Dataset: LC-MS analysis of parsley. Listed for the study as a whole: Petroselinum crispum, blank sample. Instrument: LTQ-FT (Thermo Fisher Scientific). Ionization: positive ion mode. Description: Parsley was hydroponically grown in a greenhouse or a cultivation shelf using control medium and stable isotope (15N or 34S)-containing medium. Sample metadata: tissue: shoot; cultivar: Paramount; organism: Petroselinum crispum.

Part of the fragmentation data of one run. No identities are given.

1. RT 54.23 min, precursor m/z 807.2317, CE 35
strong (>30%): 519.1376 271.0397
medium (5-30%): 559.2175
weak (<5%): 433.0866

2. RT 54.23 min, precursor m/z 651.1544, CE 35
strong (>30%): 519.1395 271.0599
medium (5-30%): 565.2265 433.0914

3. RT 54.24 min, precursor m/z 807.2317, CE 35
strong (>30%): 519.1010 271.0778
medium (5-30%): 559.2668
weak (<5%): 520.2048

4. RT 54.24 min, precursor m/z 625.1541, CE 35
strong (>30%): 339.1664 329.1140 287.1248
medium (5-30%): 607.1935 606.4949 395.2128 177.0442

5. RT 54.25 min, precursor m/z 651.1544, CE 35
strong (>30%): 519.1548 271.0797
medium (5-30%): 565.1508 520.2542 272.0461
weak (<5%): 433.0669

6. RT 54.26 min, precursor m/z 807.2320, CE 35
strong (>30%): 519.1474 271.0871
medium (5-30%): 559.3663

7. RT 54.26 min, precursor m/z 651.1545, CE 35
strong (>30%): 519.2158 271.0854
medium (5-30%): 433.1042
weak (<5%): 565.1182

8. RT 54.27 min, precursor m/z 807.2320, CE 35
strong (>30%): 519.1227 271.0995
medium (5-30%): 559.2322

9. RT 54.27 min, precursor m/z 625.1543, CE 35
strong (>30%): 339.0659 287.0587
medium (5-30%): 607.1126 395.2190 329.1133 177.0118

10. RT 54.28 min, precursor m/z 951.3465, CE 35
strong (>30%): 933.3672 519.1953
medium (5-30%): 932.5983 915.2717 907.5485 894.1350 840.8134 724.9244 703.1942 685.4271 663.4636 649.1397 433.2035 271.0785
weak (<5%): 919.5388 906.5031 743.5523 602.4343 561.1624 521.2527 520.3184 482.7288

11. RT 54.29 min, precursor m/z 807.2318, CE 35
strong (>30%): 519.1361 271.0700
medium (5-30%): 559.2725

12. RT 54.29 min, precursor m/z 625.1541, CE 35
strong (>30%): 339.0692 329.1254 287.1242
medium (5-30%): 607.2827 395.1151 177.0216

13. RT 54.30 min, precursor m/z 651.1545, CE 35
strong (>30%): 519.2133 271.1218
medium (5-30%): 565.1963 433.2464
weak (<5%): 475.1547

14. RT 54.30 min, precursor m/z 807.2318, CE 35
strong (>30%): 519.1417 271.0690
medium (5-30%): 559.2455

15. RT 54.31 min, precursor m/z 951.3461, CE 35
strong (>30%): 933.3044 519.2625
medium (5-30%): 933.9830 932.3198 926.7121 865.0682 685.3494 520.2264 433.0659 313.1266 271.2170
weak (<5%): 914.5688 706.4280

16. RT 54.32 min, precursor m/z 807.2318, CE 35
strong (>30%): 519.0901 271.0839
medium (5-30%): 559.2891

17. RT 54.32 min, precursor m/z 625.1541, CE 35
strong (>30%): 339.0497 329.2064 287.1085
medium (5-30%): 607.1608 395.1582 177.0133
weak (<5%): 487.2850 321.2126

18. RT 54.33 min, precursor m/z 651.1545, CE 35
strong (>30%): 519.1716 271.0849
medium (5-30%): 565.0939
weak (<5%): 433.0729

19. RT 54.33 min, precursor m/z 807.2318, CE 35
strong (>30%): 519.1321 271.0671
medium (5-30%): 559.2523 520.1357

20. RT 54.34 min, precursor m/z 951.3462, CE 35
strong (>30%): 933.3204 519.1877
medium (5-30%): 932.6192 921.5620 918.2211 914.9410 685.2048 271.1039
weak (<5%): 793.8446 667.3922 645.1852 586.4878 521.1944 349.2217

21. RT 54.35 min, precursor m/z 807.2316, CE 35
strong (>30%): 519.1312 271.0779
medium (5-30%): 559.2649

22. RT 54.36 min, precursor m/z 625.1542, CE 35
strong (>30%): 339.1378 329.0919 287.1112
medium (5-30%): 607.2393 413.2119 395.2545 177.0376

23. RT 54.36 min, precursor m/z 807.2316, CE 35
strong (>30%): 519.1608 271.0890
medium (5-30%): 559.2238 520.2326

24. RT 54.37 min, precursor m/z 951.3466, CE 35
strong (>30%): 933.4143 932.7266 519.2542 271.1201
medium (5-30%): 916.4268 907.7697 900.5294 889.7722 879.7233 703.3713 702.4282 685.0851 643.6055 642.9368 585.6239 520.1578 433.1740
weak (<5%): 820.7281 818.9865 816.0822 641.7750 627.3532

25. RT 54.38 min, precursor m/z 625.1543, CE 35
strong (>30%): 339.0665 329.1315 287.0927
medium (5-30%): 607.2765 395.1841 176.9740

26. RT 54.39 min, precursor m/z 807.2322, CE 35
strong (>30%): 519.1254 271.0887
medium (5-30%): 559.2516

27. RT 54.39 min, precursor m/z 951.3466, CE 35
strong (>30%): 933.3789 519.1447
medium (5-30%): 932.7785 927.1199 914.9031 893.7891 684.8777 433.1426 271.1235
weak (<5%): 931.9579 918.1687 685.6072 520.0486

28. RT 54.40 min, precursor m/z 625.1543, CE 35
strong (>30%): 339.1298 329.1031 287.0871
medium (5-30%): 608.2666 607.0859 395.2499 340.2164 288.0757 177.1187
weak (<5%): 330.1829

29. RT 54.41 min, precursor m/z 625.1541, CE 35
strong (>30%): 339.0829 329.1256 287.0908
medium (5-30%): 607.1807 395.2191 177.1004

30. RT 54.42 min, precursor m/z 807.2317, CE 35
strong (>30%): 519.1560 271.0651
medium (5-30%): 559.2347

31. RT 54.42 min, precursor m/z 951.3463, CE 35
strong (>30%): 933.4572 519.1568
medium (5-30%): 932.4119 817.2283 641.3181 520.2699 271.0662
weak (<5%): 771.4736

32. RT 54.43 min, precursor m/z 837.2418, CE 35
strong (>30%): 549.1802 301.0809
medium (5-30%): 589.3436 463.0851 286.0457
weak (<5%): 819.3196 258.0805

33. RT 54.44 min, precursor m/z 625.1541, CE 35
strong (>30%): 339.0730 329.1568 287.0698
medium (5-30%): 607.0580 395.2568 177.0700

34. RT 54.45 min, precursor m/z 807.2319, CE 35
strong (>30%): 519.1268 271.0453
medium (5-30%): 559.3032

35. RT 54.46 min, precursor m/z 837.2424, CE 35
strong (>30%): 549.1791 301.1049
medium (5-30%): 589.3240 505.1061 463.0992 286.1876 258.1359

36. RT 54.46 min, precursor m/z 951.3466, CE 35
strong (>30%): 933.4009 519.2010
medium (5-30%): 932.6971 697.2893 685.3908 643.6867 520.1591 433.6577 378.9723 301.2377 271.1180
weak (<5%): 934.7111 895.7058 821.2617 803.3552 272.0209

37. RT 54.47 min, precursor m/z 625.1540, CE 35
strong (>30%): 339.1138 329.1114 287.1014 177.0319
medium (5-30%): 607.1478 395.2288
weak (<5%): 321.1482

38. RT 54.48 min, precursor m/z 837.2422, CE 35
strong (>30%): 549.1533 301.1035
medium (5-30%): 589.3426 463.1002 286.0973 258.1005

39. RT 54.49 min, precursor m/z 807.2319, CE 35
strong (>30%): 519.1472 271.0628
medium (5-30%): 559.3054
weak (<5%): 433.1631

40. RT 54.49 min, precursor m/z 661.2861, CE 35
strong (>30%): 643.2282 629.2668 538.2559
medium (5-30%): 642.2805 611.4389 599.6879 589.0967 585.5202 555.4617 527.0406 506.0209 465.4230 463.2196 455.3502 385.2358 301.1109
weak (<5%): 517.4592 506.7217 497.2014 478.3596 446.3799 437.2892

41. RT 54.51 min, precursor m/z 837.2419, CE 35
strong (>30%): 549.1510 301.0832
medium (5-30%): 589.3120 463.2198 286.1388 258.1322

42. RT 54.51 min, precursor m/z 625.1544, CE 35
strong (>30%): 339.1525 329.1980 287.1248 176.9779
medium (5-30%): 607.2317 606.4639 395.1657 321.2167

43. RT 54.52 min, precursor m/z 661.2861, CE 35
strong (>30%): 643.3347 629.2685 538.1754
medium (5-30%): 646.2094 642.5694 617.4008 616.5743 611.2645 553.5958 520.1428 506.3362 504.2853
weak (<5%): 598.5223 585.3914 465.3479 446.3690

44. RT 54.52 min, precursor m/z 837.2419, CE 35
strong (>30%): 549.1957 301.1506
medium (5-30%): 589.2748 550.2689 463.1003 286.0983
weak (<5%): 302.2016 258.0727

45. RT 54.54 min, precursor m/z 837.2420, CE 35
strong (>30%): 549.1842 301.1113
medium (5-30%): 589.3091 505.2612 463.1277 286.1244 258.1849

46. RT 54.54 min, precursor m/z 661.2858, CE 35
strong (>30%): 643.3682 629.2601 538.1855
medium (5-30%): 642.6354 633.3096 625.4161 617.4431 611.5141 591.5292 570.7800 508.3329 506.3897 453.0272
weak (<5%): 632.3015 522.4821 517.0767 515.6194 323.1835

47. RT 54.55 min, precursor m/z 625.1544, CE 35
strong (>30%): 339.1278 329.1945 287.0912 177.0701
medium (5-30%): 607.3093 606.5938 395.1915 321.0226
weak (<5%): 581.3847 365.3685

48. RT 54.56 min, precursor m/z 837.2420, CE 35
strong (>30%): 549.1902 301.1133
medium (5-30%): 589.2654 550.2894 463.1461 286.1147
weak (<5%): 819.2156 751.2177 505.1760 302.1942 258.0794

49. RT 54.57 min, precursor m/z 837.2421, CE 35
strong (>30%): 549.1332 301.0928
medium (5-30%): 589.2927 463.1070 286.1023 258.1462
weak (<5%): 505.1927

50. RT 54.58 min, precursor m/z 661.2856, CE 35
strong (>30%): 643.4329 538.1215
medium (5-30%): 642.4208 629.2875 628.3964 617.1481 611.3600 520.5067 506.3295

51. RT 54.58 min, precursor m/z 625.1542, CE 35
strong (>30%): 339.0030 287.0258 177.0733
medium (5-30%): 607.4769 606.7772 581.4504 395.1636 329.1752 321.1544 195.0390
weak (<5%): 593.3283 571.1505

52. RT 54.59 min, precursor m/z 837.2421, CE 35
strong (>30%): 549.1619 301.1067
medium (5-30%): 589.2680 550.2755 463.1506 286.1212
weak (<5%): 505.1745 302.2144 258.0880

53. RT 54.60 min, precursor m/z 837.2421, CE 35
strong (>30%): 549.1764 301.1328
medium (5-30%): 589.2698 463.0962 286.1612 258.1601

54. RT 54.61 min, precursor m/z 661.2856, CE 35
strong (>30%): 643.3618 642.5431 629.2266 538.1305
medium (5-30%): 633.3002 631.3824 617.3651 611.2251 593.5089 574.9560 527.3459 508.2759 506.3621 504.3748 469.3184
weak (<5%): 637.7680 625.1193 599.4500 522.5506

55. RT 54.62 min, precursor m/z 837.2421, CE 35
strong (>30%): 549.1734 301.0886
medium (5-30%): 589.2573 550.1343 463.1558 302.1876 286.0899 258.0792

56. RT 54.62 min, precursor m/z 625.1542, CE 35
strong (>30%): 339.1823 287.1581 177.1087
medium (5-30%): 607.3453 606.6764 592.7820 588.5087 581.3519 580.1893 395.2514 353.3983 329.1938 321.1636
weak (<5%): 431.2194 195.0813

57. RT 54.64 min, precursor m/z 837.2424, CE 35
strong (>30%): 549.1724 301.1284
medium (5-30%): 589.3826 463.1904 286.0474 258.0510
weak (<5%): 505.1942

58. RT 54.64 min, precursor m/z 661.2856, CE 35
strong (>30%): 643.3494 629.2719 611.3954 538.2493
medium (5-30%): 652.2512 642.7278 633.5897 617.5038 587.4562 574.5561 516.9330 508.3892 506.1229 496.4862 485.1889 442.0540
weak (<5%): 603.5617 520.2875 515.4039 397.0435

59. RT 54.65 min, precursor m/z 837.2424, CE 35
strong (>30%): 549.1890 301.1226
medium (5-30%): 589.2502 550.1105 463.1857 302.2042 286.1144
weak (<5%): 258.0636

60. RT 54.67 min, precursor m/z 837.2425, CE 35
strong (>30%): 549.1644 301.1030
medium (5-30%): 589.3327 463.1601 286.1635 258.1273
weak (<5%): 819.2613 751.2612 505.2052

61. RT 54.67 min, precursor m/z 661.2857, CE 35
strong (>30%): 643.3570 629.3433 617.3227 538.1595
medium (5-30%): 652.2575 642.4537 625.5362 620.2947 616.0577 611.2933 599.3799 571.2248 537.5228 520.2880 485.3176 322.9683
weak (<5%): 528.2050 480.2222 478.4127 453.1271 413.4391 305.2000

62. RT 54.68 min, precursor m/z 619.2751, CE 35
strong (>30%): 601.2392 317.2461 315.1524 273.1693
medium (5-30%): 583.4180 557.4904 454.3388 303.1907 299.2240 287.2273 283.1961 281.2126 258.0917 256.2312 255.1349 243.1446 242.1387 228.1671 211.2099 196.0738
weak (<5%): 582.8129 308.1334

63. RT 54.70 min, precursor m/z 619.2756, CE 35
strong (>30%): 601.4258 583.3479 317.2327 315.2596 299.1306 273.1489
medium (5-30%): 600.5962 308.1943 303.2112 287.1851 283.2318 281.0886 258.0784 256.1672 255.1455 243.2248 242.1101 228.1796 226.1771 211.1293 198.1915 196.1978
